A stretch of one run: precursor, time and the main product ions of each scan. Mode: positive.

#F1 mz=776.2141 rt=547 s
mass I
207.027 19.0
223.063 53.4
266.998 34.6
281.048 40.8
283.042 20.4
285.006 17.3
299.065 29.5
341.024 22.8
355.067 100.0
356.067 32.2
359.025 21.2
371.101 55.6
372.104 22.7
445.123 31.3

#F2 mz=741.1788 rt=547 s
mass I
281.050 29.8
282.055 29.2
299.063 75.9
341.016 36.2
342.008 24.2
344.980 36.2
355.069 26.8
359.023 21.5
415.035 23.1
416.038 28.1
429.091 62.8
503.105 100.0
504.114 30.2
506.101 18.7

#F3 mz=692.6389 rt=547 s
mass I
205.195 41.6
227.196 90.9
228.202 33.3
262.249 77.5
263.227 63.6
280.265 100.0
298.271 75.3
299.282 48.9
305.165 39.8
454.432 64.5
455.418 34.2
640.933 34.2
689.542 38.5
689.790 38.5

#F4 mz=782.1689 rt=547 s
mass I
209.021 26.5
251.029 32.5
251.176 27.5
281.053 29.9
300.062 29.5
372.101 34.2
373.093 28.2
430.082 31.2
640.940 35.6
654.270 26.8
668.117 42.7
695.014 54.9
778.550 59.0
779.535 100.0

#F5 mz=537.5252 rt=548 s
mass I
175.015 12.9
273.794 13.6
282.276 82.1
283.284 40.9
299.303 28.1
318.796 22.1
337.821 16.3
363.784 50.0
397.802 11.8
408.783 19.8
426.800 14.6
471.796 28.0
489.810 27.6
537.532 100.0

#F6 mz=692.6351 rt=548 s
mass I
156.072 29.2
252.262 29.8
262.255 44.6
263.233 51.8
263.256 35.7
280.261 100.0
281.249 26.2
281.268 24.9
298.279 25.9
360.334 31.5
454.424 56.7
455.424 38.3
633.138 25.2
676.632 24.6

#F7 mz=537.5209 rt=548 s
mass I
281.296 31.3
282.278 100.0
283.281 12.9
290.797 12.1
299.305 15.6
318.786 27.6
319.804 13.6
363.778 10.9
408.784 12.6
453.791 11.3
471.794 23.2
489.813 16.5
490.807 11.9
535.392 15.4

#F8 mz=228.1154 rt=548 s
mass I
167.145 46.8
184.158 70.6
188.906 50.5
212.165 100.0

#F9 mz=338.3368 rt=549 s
mass I
107.967 100.0
206.981 49.0
210.881 58.4
305.247 18.8

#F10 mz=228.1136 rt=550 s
mass I
141.932 24.4
191.083 27.4
228.115 100.0

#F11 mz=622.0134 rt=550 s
mass I
99.083 46.8
115.109 36.8
121.092 29.6
167.973 34.8
175.131 43.2
206.155 48.0
228.125 56.8
244.101 29.6
273.116 41.2
371.247 30.0
373.970 30.4
462.199 28.4
594.885 31.2
619.524 100.0

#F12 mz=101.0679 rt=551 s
mass I
100.075 10.9
100.450 2.5
101.071 100.0

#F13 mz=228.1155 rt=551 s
mass I
138.967 43.0
141.966 100.0
171.094 67.1

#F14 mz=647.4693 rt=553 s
mass I
101.095 27.2
101.116 10.8
115.075 19.5
115.111 78.5
117.061 11.3
117.091 94.8
173.152 73.4
175.132 100.0
229.121 12.8
231.197 31.6
233.174 47.7
291.220 32.9
311.238 12.0
645.542 30.2

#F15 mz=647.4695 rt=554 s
mass I
101.095 10.8
115.075 20.8
115.112 47.3
117.091 69.4
173.153 100.0
174.160 12.5
175.132 53.7
176.134 8.7
231.195 16.9
233.172 22.3
291.215 22.7
407.301 9.3
425.308 9.3
645.549 14.4

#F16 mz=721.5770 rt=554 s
mass I
171.134 72.2
186.131 69.8
239.236 57.1
252.202 52.4
393.287 50.8
395.796 60.3
440.397 66.7
627.550 57.9
661.492 57.9
662.972 77.8
668.957 100.0
717.488 57.9
718.599 88.1
719.568 84.1

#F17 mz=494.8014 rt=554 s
mass I
98.982 46.1
127.148 32.2
228.114 24.4
274.803 24.0
275.149 32.2
288.800 28.6
318.793 100.0
363.787 50.6
408.766 25.7
426.806 37.3
471.788 62.4
472.804 34.1
477.976 25.7
489.806 39.3

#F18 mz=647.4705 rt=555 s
mass I
99.081 7.4
115.074 9.5
115.111 65.4
117.091 100.0
173.154 60.6
174.154 13.3
175.133 63.4
231.196 10.1
233.173 43.8
291.219 18.1
349.255 12.3
407.306 8.7
645.468 24.3
645.532 8.8

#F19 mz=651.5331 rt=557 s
mass I
101.095 7.8
115.112 42.6
117.090 100.0
117.113 8.2
119.100 8.8
149.079 8.1
173.153 18.8
174.155 15.7
175.134 32.7
178.146 9.4
228.141 9.8
233.176 23.9
409.299 10.3
647.812 8.9

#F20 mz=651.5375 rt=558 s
mass I
81.067 21.1
101.095 31.5
115.112 76.7
116.117 29.9
117.092 68.8
173.134 19.3
173.153 100.0
174.139 18.3
174.168 20.2
175.132 70.2
231.194 24.4
239.172 16.3
291.211 23.5
648.725 18.3

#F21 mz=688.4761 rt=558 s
mass I
116.114 20.7
117.119 27.4
125.092 25.8
168.112 18.6
173.154 100.0
175.156 34.1
231.194 26.4
243.177 36.7
283.259 29.0
359.023 29.9
522.384 30.2
523.426 18.6
572.391 23.9
685.516 22.7

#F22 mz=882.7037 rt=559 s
mass I
145.122 100.0
146.131 13.3
175.129 14.2
217.191 22.1
269.248 11.2
289.240 34.5
361.296 30.1
433.351 23.6
505.415 16.7
669.969 10.5
721.583 31.5
865.697 54.3
866.715 18.4
867.700 12.8

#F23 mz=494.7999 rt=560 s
mass I
98.984 41.0
170.866 43.7
215.805 37.4
228.123 87.8
245.796 35.6
276.834 38.3
315.000 40.6
316.795 38.3
318.796 85.6
324.042 37.4
363.786 100.0
471.804 61.7
488.795 37.8
492.514 48.7

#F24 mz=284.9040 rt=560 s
mass I
175.862 21.4
197.875 25.6
202.869 26.8
215.888 32.8
228.121 100.0
239.158 20.5
240.237 19.3
241.171 22.9
243.889 36.1
244.885 22.9
245.881 25.9
254.934 34.0
261.894 55.7
261.978 31.6

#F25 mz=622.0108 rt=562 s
mass I
135.079 52.1
175.132 52.1
313.196 51.4
409.134 57.9
413.974 48.6
455.985 60.7
472.794 50.7
478.000 59.3
507.425 62.1
516.653 55.7
540.017 55.7
545.353 49.3
558.076 60.0
620.435 100.0

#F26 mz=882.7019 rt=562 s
mass I
145.122 100.0
199.004 24.3
217.174 59.4
289.238 96.7
361.291 34.9
433.371 29.5
434.349 32.7
487.100 23.1
649.516 23.6
794.634 23.1
827.890 26.0
865.707 41.8
866.711 27.8
866.730 37.1

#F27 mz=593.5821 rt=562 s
mass I
145.100 4.4
167.069 7.5
241.198 4.4
297.073 5.0
299.050 4.5
309.330 19.5
310.311 100.0
311.311 14.5
312.317 5.2
327.339 18.8
395.213 5.0
507.419 4.8
525.973 4.5
577.574 4.9

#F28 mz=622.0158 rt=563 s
mass I
186.951 76.1
271.239 46.6
296.259 46.0
307.184 48.5
413.992 46.0
457.982 45.4
468.404 53.4
477.994 44.8
507.358 60.7
507.399 100.0
540.014 52.8
581.320 47.9
583.504 48.5
620.474 43.6

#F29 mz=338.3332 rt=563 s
mass I
93.066 14.3
97.099 72.4
109.098 90.2
125.129 60.7
199.026 67.9
212.193 82.2
238.086 50.0
252.149 34.8
268.264 46.4
319.881 46.4
321.317 100.0
336.192 69.7

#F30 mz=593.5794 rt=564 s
mass I
109.098 5.7
197.022 6.5
282.275 7.5
309.326 19.3
310.311 100.0
311.316 23.0
327.339 30.5
328.336 7.8
343.938 5.9
355.069 8.9
474.400 7.2
497.443 6.6
536.585 5.9
553.977 7.5

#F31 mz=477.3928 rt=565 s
mass I
98.981 100.0
178.036 16.3
181.048 13.9
187.065 15.9
288.132 19.2
309.971 16.3
313.199 17.8
322.900 15.9
365.108 27.6
374.289 18.0
395.050 18.0
459.286 16.8
474.357 14.2
475.413 25.2

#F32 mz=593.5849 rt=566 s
mass I
131.105 12.2
165.062 8.8
170.069 5.8
309.325 9.3
310.311 100.0
311.311 17.7
312.319 10.1
327.335 33.7
473.015 6.7
528.008 7.3
533.398 6.9
569.002 6.6
590.410 10.2
591.078 6.3

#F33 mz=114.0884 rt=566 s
mass I
113.075 16.8
114.052 14.5
114.072 18.7
114.091 100.0

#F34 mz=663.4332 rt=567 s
mass I
117.094 24.9
251.220 25.5
280.265 32.0
327.076 28.5
383.142 71.5
439.208 51.8
495.264 100.0
497.260 23.3
507.398 24.1
551.326 27.7
607.399 61.9
608.389 39.2
643.566 25.2
661.461 37.5

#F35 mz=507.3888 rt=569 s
mass I
121.104 31.7
141.161 46.5
151.087 69.3
171.135 57.4
191.994 52.4
228.114 100.0
254.252 73.3
313.264 28.7
326.006 25.7
352.116 24.7
443.890 72.2
481.918 70.3
499.145 33.6
505.324 92.1

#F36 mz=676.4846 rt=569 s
mass I
115.075 13.3
115.110 67.3
116.112 7.8
117.090 62.0
118.092 11.2
173.150 100.0
174.152 8.6
175.132 76.5
231.195 14.2
233.172 50.7
289.236 8.8
291.215 16.2
349.252 12.5
408.302 7.7

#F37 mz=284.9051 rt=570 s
mass I
134.984 26.0
165.949 21.7
174.858 22.8
202.866 31.4
204.869 24.4
228.123 42.3
230.862 36.3
233.904 23.6
235.890 39.0
238.874 21.7
243.880 80.2
261.893 100.0
262.894 29.3
263.888 26.8

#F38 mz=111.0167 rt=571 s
mass I
87.005 100.0
97.011 96.3
105.008 83.5

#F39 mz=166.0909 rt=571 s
mass I
125.094 100.0
125.109 86.2

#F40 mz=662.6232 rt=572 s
mass I
162.134 67.6
217.079 61.6
239.240 78.2
240.999 78.9
260.239 66.2
264.265 95.5
280.261 66.9
309.273 84.2
396.365 63.1
411.412 72.2
424.408 66.2
439.432 64.7
621.713 72.2
644.634 100.0

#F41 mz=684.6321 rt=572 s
mass I
101.094 19.9
115.111 31.1
117.089 21.3
173.151 100.0
175.131 35.6
214.155 30.7
231.194 34.3
264.269 26.8
272.195 18.6
282.277 31.2
371.251 21.3
485.349 20.6
666.642 49.1
667.638 18.5

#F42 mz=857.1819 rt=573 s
mass I
117.089 26.4
228.118 21.9
283.046 31.4
327.967 21.1
335.240 19.5
344.019 25.3
355.064 24.5
358.062 25.9
374.068 20.6
392.212 20.1
430.768 20.6
448.118 19.5
699.484 21.9
855.210 100.0

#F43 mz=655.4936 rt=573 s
mass I
186.136 29.3
219.967 23.0
309.277 100.0
309.361 23.0
310.278 52.8
324.986 17.3
387.291 22.5
393.420 18.3
400.721 17.8
422.335 20.7
561.474 19.3
613.141 17.5
653.509 26.0
653.884 23.0

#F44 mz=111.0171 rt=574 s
mass I
88.002 100.0
98.959 79.0
109.020 38.0

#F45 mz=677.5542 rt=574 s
mass I
101.098 33.3
117.090 52.9
118.101 32.9
139.115 32.2
173.155 100.0
175.134 49.3
197.227 31.5
218.177 40.7
233.172 50.3
237.187 38.5
247.213 31.5
254.846 32.6
291.213 32.6
311.281 30.7

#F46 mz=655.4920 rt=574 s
mass I
265.973 25.1
282.279 14.3
309.280 100.0
310.313 14.6
311.282 21.3
328.100 17.8
407.991 25.1
571.950 16.1
573.362 25.7
601.520 20.8
607.574 21.6
623.398 15.5
635.622 23.1
653.569 36.5

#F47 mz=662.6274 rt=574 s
mass I
127.145 70.1
228.124 83.5
257.185 87.6
262.249 76.3
280.267 85.6
298.275 75.3
394.987 100.0
495.285 73.2
532.721 70.1
537.424 71.2
617.511 71.2
623.635 75.3
624.291 84.6
660.581 84.6

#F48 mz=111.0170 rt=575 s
mass I
110.066 100.0
110.913 44.8
111.020 79.2
111.054 57.6

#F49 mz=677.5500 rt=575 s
mass I
115.080 54.1
115.112 38.2
117.089 100.0
175.134 48.3
217.884 41.5
233.185 50.2
280.262 43.5
289.231 38.6
503.343 40.1
511.216 43.9
535.380 36.7
559.423 47.8
659.644 53.2
675.518 43.5

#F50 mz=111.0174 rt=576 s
mass I
85.070 5.2
91.505 44.5
99.513 100.0
100.010 35.9
108.518 57.4

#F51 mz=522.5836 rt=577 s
mass I
232.112 32.9
251.082 28.4
266.017 36.2
270.311 29.2
271.325 29.6
296.324 44.0
298.345 100.0
317.004 28.8
323.083 30.4
324.286 30.4
334.122 30.9
390.942 31.7
484.349 28.4
520.545 28.4

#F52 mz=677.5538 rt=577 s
mass I
185.011 62.0
190.913 59.5
193.041 66.1
264.267 60.3
309.209 60.3
342.118 67.8
349.245 57.9
453.302 64.5
461.842 62.8
471.849 81.0
639.663 62.0
675.453 59.5
675.596 66.1
675.642 100.0

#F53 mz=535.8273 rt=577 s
mass I
127.087 16.0
244.795 21.4
274.795 20.6
281.299 22.9
282.278 36.2
318.795 35.6
319.799 16.8
336.807 19.8
363.785 51.6
408.789 27.5
453.776 15.6
471.801 45.6
487.816 30.7
489.807 100.0

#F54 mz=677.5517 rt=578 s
mass I
115.962 69.0
116.118 93.2
133.103 67.0
190.889 68.0
192.127 73.8
228.123 98.1
229.120 79.6
253.214 98.1
266.250 83.5
355.221 68.0
380.267 69.0
464.958 100.0
662.653 76.7
675.734 82.6

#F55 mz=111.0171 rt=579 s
mass I
110.061 100.0
110.081 96.0
111.021 100.0
111.062 80.9

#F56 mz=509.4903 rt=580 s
mass I
82.989 30.1
85.105 31.3
113.130 46.9
127.152 33.7
132.936 27.9
215.152 32.2
228.141 28.8
254.246 100.0
265.190 36.5
271.271 84.9
281.295 42.9
282.286 47.2
447.426 31.6
448.406 33.4

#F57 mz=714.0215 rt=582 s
mass I
81.029 9.2
101.093 9.6
115.111 39.7
116.113 9.2
117.091 22.2
173.153 100.0
174.157 14.0
175.130 12.3
214.156 22.1
231.196 32.4
233.175 28.3
243.172 17.6
289.235 12.2
311.220 8.2

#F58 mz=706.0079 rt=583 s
mass I
101.097 9.6
115.112 36.2
117.090 75.5
157.122 10.0
159.137 18.2
173.153 100.0
175.132 67.0
231.160 12.7
232.197 9.2
233.174 44.3
251.191 9.2
291.223 25.9
408.298 10.0
465.337 20.6

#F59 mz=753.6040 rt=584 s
mass I
133.045 38.0
228.121 55.2
233.176 39.2
253.089 29.2
278.038 51.6
284.241 36.8
301.718 34.8
310.312 45.6
515.981 29.2
538.505 34.4
585.353 27.2
710.381 48.0
711.372 36.0
727.501 100.0

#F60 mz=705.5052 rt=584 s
mass I
115.077 12.5
115.111 74.2
117.092 98.2
173.154 100.0
175.133 67.4
176.137 16.3
207.031 12.3
231.190 38.3
232.201 23.2
233.174 62.3
234.181 12.9
340.060 14.2
465.354 13.9
703.469 11.9

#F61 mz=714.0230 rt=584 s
mass I
101.096 10.4
115.111 58.6
117.091 13.3
173.154 100.0
175.134 15.3
214.156 9.8
231.193 38.4
233.171 20.8
243.177 15.2
311.212 10.8
349.264 11.8
429.280 11.5
487.314 9.7
504.358 9.8

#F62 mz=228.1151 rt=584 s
mass I
101.966 100.0
119.971 12.9
148.082 35.5
156.979 57.3
163.967 33.1
166.958 60.5
182.959 55.6
187.974 54.8

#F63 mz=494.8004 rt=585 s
mass I
172.862 44.7
174.074 29.8
249.079 22.5
262.057 23.7
274.804 25.4
318.793 63.4
336.800 55.0
369.203 29.5
379.778 29.5
381.804 29.5
442.792 28.1
453.792 34.5
475.411 23.4
489.810 100.0

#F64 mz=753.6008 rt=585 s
mass I
173.154 100.0
279.205 23.5
298.292 29.1
298.742 30.1
300.107 26.8
495.434 23.5
609.607 22.9
693.350 32.4
709.395 39.9
711.384 60.2
712.383 27.1
727.460 31.7
727.514 89.9
751.595 31.4

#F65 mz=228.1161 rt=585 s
mass I
118.967 6.4
129.971 8.0
143.960 9.8
145.954 9.0
180.063 8.0
186.081 7.2
186.978 14.3
190.005 10.2
209.168 6.1
212.132 7.8
216.122 2.3
228.119 100.0

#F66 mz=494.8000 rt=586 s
mass I
97.097 33.7
228.117 32.6
229.888 33.7
246.815 51.7
260.860 33.0
273.812 51.0
318.787 69.7
344.035 34.7
363.795 34.7
453.788 55.4
471.794 100.0
487.820 52.1
489.804 68.4
490.806 49.7

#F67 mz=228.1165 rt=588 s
mass I
102.972 80.2
147.088 61.6
156.975 89.5
159.945 100.0
181.073 68.6
181.965 30.2
211.126 33.7

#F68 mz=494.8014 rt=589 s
mass I
97.097 31.0
212.010 30.6
228.121 34.2
273.804 31.6
274.802 48.7
291.803 55.8
292.814 47.1
336.808 35.5
363.790 58.1
408.801 55.5
453.794 53.6
471.798 100.0
475.399 31.6
489.798 83.5

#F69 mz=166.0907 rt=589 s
mass I
124.089 100.0
126.085 65.8

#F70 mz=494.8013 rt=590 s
mass I
175.953 35.8
226.892 34.2
273.810 46.1
274.795 54.6
277.211 41.5
307.813 34.2
408.780 39.6
426.803 42.7
453.782 100.0
471.792 45.8
475.401 37.3
489.818 60.0
491.807 33.8
494.807 47.7

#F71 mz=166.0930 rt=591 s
mass I
83.056 31.8
124.086 100.0
125.071 38.3
134.063 37.9

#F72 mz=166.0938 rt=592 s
mass I
124.087 25.0
125.084 7.7
144.014 8.1
148.082 1.7
148.099 4.2
149.089 7.1
166.096 100.0

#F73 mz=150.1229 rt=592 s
mass I
108.051 100.0

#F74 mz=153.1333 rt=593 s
mass I
112.089 100.0
127.122 92.2

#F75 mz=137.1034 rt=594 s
mass I
79.020 100.0
108.088 91.8
109.074 68.4

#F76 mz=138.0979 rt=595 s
mass I
80.948 22.9
97.079 27.6
111.096 18.8
138.102 100.0

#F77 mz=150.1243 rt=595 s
mass I
91.057 27.0
111.081 34.2
133.078 22.3
133.956 14.3
150.126 100.0

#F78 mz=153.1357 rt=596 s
mass I
105.074 2.7
108.117 0.5
110.084 2.1
111.066 2.9
112.074 3.1
135.070 2.2
153.138 100.0

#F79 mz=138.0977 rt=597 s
mass I
116.974 70.5
123.080 100.0
126.964 55.4

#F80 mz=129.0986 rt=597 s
mass I
100.955 100.0
102.953 88.5

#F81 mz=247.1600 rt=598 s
mass I
119.975 6.8
124.088 100.0
125.086 19.4
165.114 5.9
168.865 4.8
169.876 5.2
184.993 5.2
205.923 8.7
206.150 8.9
207.869 7.8
230.137 6.1

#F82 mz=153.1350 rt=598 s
mass I
84.935 9.7
84.958 8.5
93.969 9.3
110.085 6.1
110.954 12.0
116.976 9.9
117.961 7.0
118.969 9.6
119.972 7.9
125.964 35.5
131.954 15.4
137.965 21.4
140.951 9.4
153.139 100.0

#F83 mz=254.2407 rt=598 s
mass I
117.946 24.4
137.963 23.6
154.961 22.2
167.859 17.5
167.962 22.2
183.122 16.9
212.240 100.0
212.889 27.8
230.898 25.0
232.923 28.6
242.926 30.3
248.266 31.4
250.937 17.2
252.225 44.7

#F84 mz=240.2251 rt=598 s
mass I
111.117 100.0
113.123 85.1
137.964 48.5
139.987 64.9
143.000 55.2
143.961 53.0
153.031 58.9
170.986 76.1
186.110 63.4
198.221 79.8
202.877 47.0
205.915 67.2
228.862 57.5
229.943 76.8

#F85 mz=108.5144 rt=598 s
mass I
77.996 29.4
87.002 35.5
89.008 65.4
93.041 12.1
96.009 22.8
97.948 11.4
98.012 100.0
99.032 4.8
99.939 14.8
100.019 9.1
105.023 27.3

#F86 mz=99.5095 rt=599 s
mass I
78.995 25.1
79.929 21.9
83.998 13.4
87.004 100.0
88.004 64.0
89.001 89.5
90.989 17.4
91.010 14.6
93.006 21.5
94.090 14.5
96.010 27.0
97.008 79.2
97.953 26.0
98.009 33.6

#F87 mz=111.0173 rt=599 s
mass I
77.999 8.5
79.000 10.5
87.003 45.7
88.005 6.3
89.001 5.7
90.007 3.6
96.011 6.4
97.009 9.1
98.009 7.7
99.012 47.5
100.013 28.6
100.955 2.9
109.019 8.6
111.020 100.0

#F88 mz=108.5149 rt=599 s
mass I
78.000 40.4
81.937 22.4
87.000 34.3
90.899 16.7
90.941 35.9
91.107 28.5
98.014 100.0
98.044 8.3

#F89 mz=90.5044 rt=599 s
mass I
78.000 24.4
82.996 11.1
83.997 12.3
87.004 100.0
87.020 18.2
87.922 6.1
88.003 79.6
88.025 14.2
89.002 20.5

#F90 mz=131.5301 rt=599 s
mass I
84.960 15.4
90.902 45.7
100.011 20.0
100.944 17.4
101.013 17.4
104.006 18.2
109.016 16.8
111.019 100.0
113.962 26.3
115.962 16.2
118.946 15.2
119.970 21.1
120.956 19.8
125.960 14.6

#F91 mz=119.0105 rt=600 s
mass I
78.944 50.5
87.008 55.9
95.009 54.8
96.008 34.4
97.014 79.0
99.011 39.8
107.071 10.8
108.022 44.1
110.987 48.9
112.981 100.0
113.962 65.6
114.961 44.1

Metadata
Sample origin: Homo sapiens
Acquired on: maXis
Preparation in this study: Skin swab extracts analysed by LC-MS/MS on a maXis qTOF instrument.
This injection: material: skin swab extract
Project: skin swabs
